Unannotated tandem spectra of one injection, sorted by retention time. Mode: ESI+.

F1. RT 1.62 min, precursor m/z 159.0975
mz:159.099 int:0.048
mz:141.087 int:1.000
mz:141.065 int:0.046
mz:133.060 int:0.044
mz:125.000 int:0.058
mz:113.093 int:0.042
mz:106.986 int:0.156
mz:99.080 int:0.033
mz:97.062 int:0.125
mz:81.063 int:0.081
mz:79.050 int:0.046

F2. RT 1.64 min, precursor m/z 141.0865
mz:141.085 int:0.841
mz:138.037 int:0.071
mz:125.092 int:0.122
mz:120.038 int:0.079
mz:118.045 int:0.079
mz:106.939 int:0.050
mz:97.954 int:0.058
mz:97.095 int:0.074
mz:97.059 int:1.000
mz:95.080 int:0.069
mz:81.063 int:0.066
mz:79.048 int:0.071

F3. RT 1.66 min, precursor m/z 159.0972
mz:153.969 int:0.045
mz:146.954 int:0.080
mz:141.086 int:1.000
mz:128.944 int:0.103
mz:124.998 int:0.060
mz:123.078 int:0.058
mz:117.949 int:0.047
mz:116.973 int:0.058
mz:114.095 int:0.045
mz:106.982 int:0.047
mz:99.076 int:0.051
mz:97.058 int:0.263
mz:95.081 int:0.049

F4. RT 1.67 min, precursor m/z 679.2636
mz:597.501 int:0.037
mz:595.858 int:0.047
mz:593.149 int:0.044
mz:544.906 int:0.033
mz:521.101 int:0.037
mz:503.079 int:0.042
mz:502.974 int:0.049
mz:490.768 int:0.044
mz:488.958 int:0.046
mz:458.014 int:0.047
mz:449.925 int:0.041
mz:385.068 int:0.034
mz:368.751 int:0.036
mz:367.124 int:0.063
mz:366.136 int:0.190
mz:365.191 int:0.057
mz:365.136 int:1.000
mz:353.083 int:0.055
mz:338.106 int:0.143
mz:337.104 int:0.678
mz:324.012 int:0.036
mz:312.940 int:0.036
mz:305.067 int:0.049
mz:299.957 int:0.057
mz:293.013 int:0.050
mz:267.039 int:0.042
mz:214.081 int:0.055
mz:143.104 int:0.039

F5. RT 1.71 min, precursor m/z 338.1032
mz:338.107 int:1.000
mz:268.057 int:0.041
mz:258.078 int:0.042
mz:183.095 int:0.110
mz:181.081 int:0.801
mz:173.079 int:0.039

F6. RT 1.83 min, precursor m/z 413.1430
mz:413.145 int:1.000
mz:411.127 int:0.129
mz:375.075 int:0.068
mz:371.108 int:0.099
mz:369.104 int:0.071
mz:353.046 int:0.082
mz:326.104 int:0.112
mz:317.094 int:0.071
mz:315.003 int:0.109
mz:313.105 int:0.092
mz:299.028 int:0.105
mz:291.992 int:0.105
mz:285.082 int:0.061
mz:271.990 int:0.075
mz:265.045 int:0.082
mz:255.080 int:0.071
mz:253.009 int:0.068
mz:251.078 int:0.153
mz:250.084 int:0.068
mz:239.148 int:0.071
mz:232.996 int:0.085
mz:225.065 int:0.061
mz:223.095 int:0.075
mz:217.115 int:0.065
mz:213.112 int:0.065
mz:207.047 int:0.105
mz:196.950 int:0.071
mz:149.056 int:0.085

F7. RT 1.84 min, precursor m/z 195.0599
mz:195.059 int:1.000
mz:186.988 int:0.093
mz:175.066 int:0.053
mz:174.021 int:0.068
mz:173.078 int:0.081
mz:154.929 int:0.081
mz:151.031 int:0.087
mz:150.027 int:0.084
mz:135.096 int:0.075

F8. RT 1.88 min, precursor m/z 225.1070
mz:225.110 int:1.000
mz:210.073 int:0.045
mz:209.165 int:0.052
mz:207.136 int:0.056
mz:198.129 int:0.032
mz:197.998 int:0.043
mz:192.057 int:0.060
mz:190.122 int:0.037
mz:184.974 int:0.043
mz:179.067 int:0.035
mz:159.969 int:0.048
mz:155.972 int:0.048
mz:151.112 int:0.056
mz:145.062 int:0.041
mz:141.049 int:0.054
mz:97.985 int:0.039

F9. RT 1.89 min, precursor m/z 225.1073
mz:225.108 int:1.000
mz:213.056 int:0.041
mz:207.131 int:0.031
mz:206.046 int:0.041
mz:204.970 int:0.024
mz:204.060 int:0.033
mz:202.964 int:0.052
mz:189.184 int:0.027
mz:186.050 int:0.038
mz:184.998 int:0.024
mz:181.016 int:0.023
mz:180.073 int:0.022
mz:179.048 int:0.035
mz:177.948 int:0.030
mz:177.052 int:0.039
mz:165.050 int:0.029
mz:159.948 int:0.037
mz:147.030 int:0.043
mz:135.021 int:0.026
mz:134.095 int:0.037
mz:113.089 int:0.026
mz:113.055 int:0.041
mz:93.063 int:0.043

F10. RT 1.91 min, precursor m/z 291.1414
mz:291.140 int:1.000
mz:276.053 int:0.046
mz:273.074 int:0.042
mz:272.185 int:0.048
mz:252.954 int:0.048
mz:235.154 int:0.079
mz:233.117 int:0.046
mz:232.000 int:0.037
mz:228.165 int:0.053
mz:228.139 int:0.044
mz:222.010 int:0.044
mz:209.047 int:0.050
mz:206.154 int:0.048
mz:205.060 int:0.083
mz:201.005 int:0.053
mz:193.088 int:0.050
mz:190.886 int:0.042
mz:183.078 int:0.050
mz:178.127 int:0.039
mz:171.135 int:0.053
mz:170.051 int:0.048
mz:147.109 int:0.059
mz:146.933 int:0.037
mz:131.973 int:0.057
mz:126.050 int:0.044
mz:123.041 int:0.055
mz:119.071 int:0.050
mz:105.029 int:0.061

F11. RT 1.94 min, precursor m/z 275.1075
mz:275.107 int:1.000
mz:259.117 int:0.053
mz:255.229 int:0.086
mz:237.026 int:0.076
mz:236.101 int:0.059
mz:235.090 int:0.095
mz:228.161 int:0.168
mz:221.078 int:0.056
mz:200.053 int:0.076
mz:199.070 int:0.102
mz:176.910 int:0.053
mz:169.006 int:0.072
mz:156.056 int:0.076
mz:155.001 int:0.056
mz:151.073 int:0.086
mz:101.016 int:0.059

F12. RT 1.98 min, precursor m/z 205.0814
mz:205.081 int:1.000
mz:203.056 int:0.022
mz:196.070 int:0.026
mz:189.071 int:0.035
mz:182.064 int:0.023
mz:167.020 int:0.032
mz:163.004 int:0.032
mz:156.039 int:0.057
mz:148.037 int:0.023
mz:147.037 int:0.240
mz:131.970 int:0.028
mz:120.082 int:0.039
mz:105.028 int:0.121
mz:95.045 int:0.024

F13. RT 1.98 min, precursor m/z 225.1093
mz:225.107 int:1.000
mz:213.035 int:0.035
mz:209.150 int:0.050
mz:207.086 int:0.071
mz:202.976 int:0.029
mz:200.995 int:0.026
mz:195.074 int:0.030
mz:191.141 int:0.027
mz:191.099 int:0.032
mz:188.118 int:0.073
mz:172.952 int:0.032
mz:167.140 int:0.041
mz:163.013 int:0.065
mz:131.970 int:0.029
mz:127.065 int:0.027

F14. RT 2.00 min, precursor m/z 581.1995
mz:579.144 int:0.079
mz:516.101 int:0.074
mz:509.182 int:0.074
mz:451.105 int:0.074
mz:436.126 int:0.087
mz:435.130 int:0.623
mz:427.105 int:0.146
mz:426.105 int:0.079
mz:409.084 int:0.144
mz:381.099 int:0.072
mz:366.141 int:0.182
mz:366.018 int:0.077
mz:365.140 int:0.267
mz:337.103 int:0.362
mz:305.092 int:0.074
mz:304.086 int:0.197
mz:303.087 int:1.000
mz:301.066 int:0.164
mz:291.092 int:0.174
mz:289.065 int:0.195
mz:269.135 int:0.074
mz:267.120 int:0.251
mz:179.071 int:0.085
mz:170.086 int:0.092
mz:163.038 int:0.115
mz:151.036 int:0.072
mz:127.034 int:0.197
mz:120.067 int:0.077

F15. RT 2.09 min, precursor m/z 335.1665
mz:335.167 int:1.000

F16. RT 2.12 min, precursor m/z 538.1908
mz:435.128 int:0.065
mz:339.111 int:0.046
mz:338.108 int:0.240
mz:337.104 int:1.000
mz:304.089 int:0.051
mz:303.084 int:0.387
mz:225.108 int:0.092

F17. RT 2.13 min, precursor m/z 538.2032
mz:436.133 int:0.025
mz:435.133 int:0.051
mz:365.138 int:0.051
mz:355.040 int:0.022
mz:339.093 int:0.030
mz:338.109 int:0.280
mz:337.105 int:1.000
mz:304.086 int:0.028
mz:303.086 int:0.135
mz:225.109 int:0.072
mz:223.093 int:0.032

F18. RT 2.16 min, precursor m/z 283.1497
mz:283.150 int:1.000
mz:281.095 int:0.038
mz:266.060 int:0.017
mz:265.143 int:0.087
mz:233.064 int:0.017
mz:233.013 int:0.017
mz:223.093 int:0.042
mz:222.075 int:0.017
mz:221.128 int:0.024
mz:218.043 int:0.026
mz:197.043 int:0.022
mz:195.092 int:0.019
mz:187.070 int:0.017
mz:179.034 int:0.020
mz:177.111 int:0.035
mz:173.121 int:0.016
mz:173.061 int:0.023
mz:169.010 int:0.017
mz:162.033 int:0.018
mz:151.092 int:0.019
mz:135.091 int:0.020
mz:133.082 int:0.106
mz:115.019 int:0.017
mz:113.049 int:0.019
mz:102.049 int:0.021
mz:101.933 int:0.017
mz:89.054 int:0.172
mz:87.092 int:0.017

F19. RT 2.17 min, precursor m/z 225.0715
mz:225.070 int:1.000
mz:223.094 int:0.111
mz:219.056 int:0.105
mz:217.038 int:0.098
mz:209.090 int:0.137
mz:207.053 int:0.114
mz:206.085 int:0.157
mz:205.037 int:0.108
mz:203.872 int:0.075
mz:198.011 int:0.075
mz:197.060 int:0.065
mz:195.136 int:0.088
mz:191.161 int:0.088
mz:182.016 int:0.065
mz:180.081 int:0.088
mz:171.116 int:0.069
mz:169.046 int:0.147
mz:165.093 int:0.069
mz:161.124 int:0.072
mz:157.088 int:0.065
mz:153.021 int:0.088
mz:138.027 int:0.082
mz:137.093 int:0.069
mz:121.097 int:0.075
mz:111.074 int:0.078
mz:106.007 int:0.072
mz:99.037 int:0.088
mz:85.057 int:0.095

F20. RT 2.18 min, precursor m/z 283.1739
mz:283.170 int:0.692
mz:281.148 int:0.053
mz:268.170 int:0.062
mz:267.158 int:0.073
mz:267.047 int:0.047
mz:249.153 int:0.048
mz:248.064 int:0.057
mz:239.149 int:0.075
mz:225.131 int:0.050
mz:225.055 int:0.057
mz:221.140 int:0.132
mz:221.020 int:0.050
mz:219.090 int:0.054
mz:195.120 int:0.056
mz:180.161 int:0.057
mz:178.113 int:0.056
mz:177.113 int:0.275
mz:177.059 int:0.057
mz:138.052 int:0.057
mz:135.088 int:0.126
mz:134.085 int:0.116
mz:133.082 int:1.000
mz:132.995 int:0.057
mz:109.060 int:0.047
mz:105.027 int:0.050
mz:99.006 int:0.045
mz:89.054 int:0.868
mz:87.039 int:0.071

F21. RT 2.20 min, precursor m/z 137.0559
mz:137.054 int:1.000
mz:130.995 int:0.020
mz:122.031 int:0.133
mz:121.044 int:0.028

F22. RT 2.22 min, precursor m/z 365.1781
mz:365.178 int:1.000
mz:363.198 int:0.022
mz:363.152 int:0.023
mz:363.118 int:0.027
mz:349.165 int:0.023
mz:348.171 int:0.099
mz:347.165 int:0.286
mz:325.193 int:0.022
mz:324.198 int:0.080
mz:303.102 int:0.023
mz:301.103 int:0.028
mz:287.075 int:0.023
mz:280.091 int:0.023
mz:242.115 int:0.025
mz:225.004 int:0.019
mz:209.074 int:0.033
mz:205.084 int:0.022
mz:194.099 int:0.020
mz:186.069 int:0.019
mz:185.085 int:0.025
mz:183.097 int:0.019
mz:183.056 int:0.028
mz:182.052 int:0.022
mz:181.043 int:0.045
mz:161.074 int:0.022
mz:155.067 int:0.019
mz:142.116 int:0.019
mz:116.054 int:0.018

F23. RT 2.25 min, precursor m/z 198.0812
mz:198.081 int:1.000
mz:189.041 int:0.033
mz:181.084 int:0.033
mz:180.073 int:0.088
mz:179.069 int:0.170
mz:179.040 int:0.020
mz:176.968 int:0.034
mz:176.067 int:0.059
mz:175.039 int:0.026
mz:168.110 int:0.027
mz:152.034 int:0.077
mz:151.106 int:0.023
mz:151.035 int:0.705
mz:145.096 int:0.037
mz:137.092 int:0.063
mz:130.091 int:0.021
mz:126.057 int:0.059
mz:125.056 int:0.147
mz:105.027 int:0.034
mz:101.055 int:0.030
mz:99.077 int:0.042
mz:95.089 int:0.026
mz:95.044 int:0.023
mz:83.047 int:0.025

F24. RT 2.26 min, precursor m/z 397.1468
mz:397.147 int:1.000
mz:395.165 int:0.274
mz:395.124 int:0.071
mz:394.683 int:0.050
mz:361.184 int:0.052
mz:340.091 int:0.063
mz:335.150 int:0.048
mz:327.117 int:0.058
mz:289.060 int:0.063
mz:286.093 int:0.052
mz:269.071 int:0.052
mz:255.086 int:0.052
mz:251.124 int:0.065
mz:234.084 int:0.097
mz:226.114 int:0.082
mz:223.097 int:0.056
mz:219.126 int:0.090
mz:218.105 int:0.063
mz:211.130 int:0.048
mz:209.073 int:0.060
mz:204.064 int:0.056
mz:199.122 int:0.073
mz:198.091 int:0.088
mz:197.114 int:0.099
mz:185.078 int:0.050
mz:184.034 int:0.069
mz:180.136 int:0.050
mz:85.055 int:0.062

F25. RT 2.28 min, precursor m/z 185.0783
mz:185.078 int:1.000
mz:181.127 int:0.007
mz:170.055 int:0.047
mz:169.084 int:0.042
mz:167.103 int:0.016
mz:167.059 int:0.008
mz:166.071 int:0.008
mz:162.075 int:0.007
mz:159.062 int:0.009
mz:154.060 int:0.123
mz:153.051 int:0.344
mz:152.047 int:0.009
mz:151.072 int:0.066
mz:149.058 int:0.012
mz:142.945 int:0.007
mz:141.088 int:0.032
mz:139.034 int:0.026
mz:126.055 int:0.014
mz:125.055 int:0.091
mz:123.076 int:0.039
mz:121.095 int:0.007
mz:121.059 int:0.007
mz:110.104 int:0.010
mz:107.078 int:0.010
mz:97.056 int:0.011
mz:95.081 int:0.011
mz:85.023 int:0.010
mz:75.040 int:0.015

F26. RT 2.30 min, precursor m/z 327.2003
mz:327.199 int:0.787
mz:325.150 int:0.049
mz:312.080 int:0.061
mz:309.165 int:0.048
mz:283.169 int:0.070
mz:282.055 int:0.035
mz:265.138 int:0.040
mz:239.150 int:0.040
mz:239.024 int:0.035
mz:222.140 int:0.031
mz:221.137 int:0.058
mz:208.134 int:0.045
mz:203.062 int:0.040
mz:195.119 int:0.066
mz:187.109 int:0.041
mz:178.109 int:0.068
mz:177.109 int:0.548
mz:168.107 int:0.031
mz:153.130 int:0.035
mz:151.091 int:0.051
mz:141.085 int:0.030
mz:135.097 int:0.046
mz:134.085 int:0.132
mz:133.082 int:1.000
mz:130.081 int:0.074
mz:107.046 int:0.047
mz:104.065 int:0.036
mz:89.054 int:0.812

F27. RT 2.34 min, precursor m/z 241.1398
mz:241.139 int:1.000
mz:227.152 int:0.030
mz:223.092 int:0.040
mz:222.074 int:0.065
mz:219.028 int:0.022
mz:215.039 int:0.032
mz:212.085 int:0.065
mz:207.151 int:0.034
mz:183.093 int:0.046
mz:182.071 int:0.025
mz:179.116 int:0.032
mz:178.994 int:0.025
mz:169.080 int:0.022
mz:165.086 int:0.031
mz:163.067 int:0.026
mz:155.102 int:0.022
mz:155.066 int:0.024
mz:151.073 int:0.028
mz:146.090 int:0.045
mz:146.042 int:0.039
mz:141.049 int:0.028
mz:139.078 int:0.038
mz:137.084 int:0.031
mz:126.053 int:0.033
mz:124.034 int:0.025
mz:123.114 int:0.026
mz:121.104 int:0.021
mz:106.032 int:0.028

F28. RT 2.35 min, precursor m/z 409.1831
mz:409.183 int:1.000
mz:407.183 int:0.130
mz:391.199 int:0.063
mz:391.119 int:0.041
mz:386.124 int:0.038
mz:365.120 int:0.075
mz:361.105 int:0.036
mz:349.123 int:0.032
mz:347.114 int:0.034
mz:332.157 int:0.036
mz:325.122 int:0.034
mz:313.068 int:0.033
mz:297.029 int:0.029
mz:293.113 int:0.048
mz:281.037 int:0.029
mz:263.150 int:0.030
mz:253.082 int:0.030
mz:251.123 int:0.093
mz:243.147 int:0.029
mz:241.140 int:0.036
mz:239.087 int:0.054
mz:228.152 int:0.036
mz:222.084 int:0.028
mz:218.059 int:0.029
mz:208.099 int:0.032
mz:185.050 int:0.034
mz:133.051 int:0.031
mz:110.055 int:0.031

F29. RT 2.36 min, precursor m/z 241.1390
mz:241.139 int:1.000
mz:239.086 int:0.050
mz:235.011 int:0.030
mz:228.081 int:0.030
mz:224.129 int:0.048
mz:223.102 int:0.052
mz:220.031 int:0.035
mz:211.133 int:0.042
mz:207.134 int:0.030
mz:207.109 int:0.062
mz:198.183 int:0.030
mz:197.127 int:0.081
mz:185.099 int:0.045
mz:181.073 int:0.029
mz:179.118 int:0.032
mz:165.083 int:0.029
mz:153.099 int:0.042
mz:153.083 int:0.030
mz:153.013 int:0.030
mz:148.007 int:0.028
mz:141.077 int:0.034
mz:140.082 int:0.033
mz:139.101 int:0.028
mz:130.972 int:0.033
mz:126.050 int:0.455
mz:125.088 int:0.028
mz:121.095 int:0.049
mz:95.042 int:0.049

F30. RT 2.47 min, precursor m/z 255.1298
mz:247.082 int:0.079
mz:239.162 int:0.076
mz:237.122 int:0.071
mz:237.099 int:0.068
mz:227.100 int:0.088
mz:221.158 int:0.105
mz:216.010 int:0.074
mz:212.124 int:0.096
mz:208.121 int:0.074
mz:207.081 int:0.082
mz:199.094 int:0.082
mz:196.099 int:0.198
mz:195.127 int:0.074
mz:195.096 int:1.000
mz:179.065 int:0.074
mz:172.128 int:0.068
mz:170.097 int:0.082
mz:153.087 int:0.164
mz:149.021 int:0.085
mz:141.123 int:0.091
mz:139.090 int:0.062
mz:134.055 int:0.062
mz:124.071 int:0.085
mz:113.016 int:0.094
mz:111.076 int:0.116
mz:109.069 int:0.071
mz:99.041 int:0.079
mz:83.015 int:0.062

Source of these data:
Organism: Homo sapiens
Instrument: maXis
Run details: clinical group: healthy; material: skin
Data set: DrugMetabolism
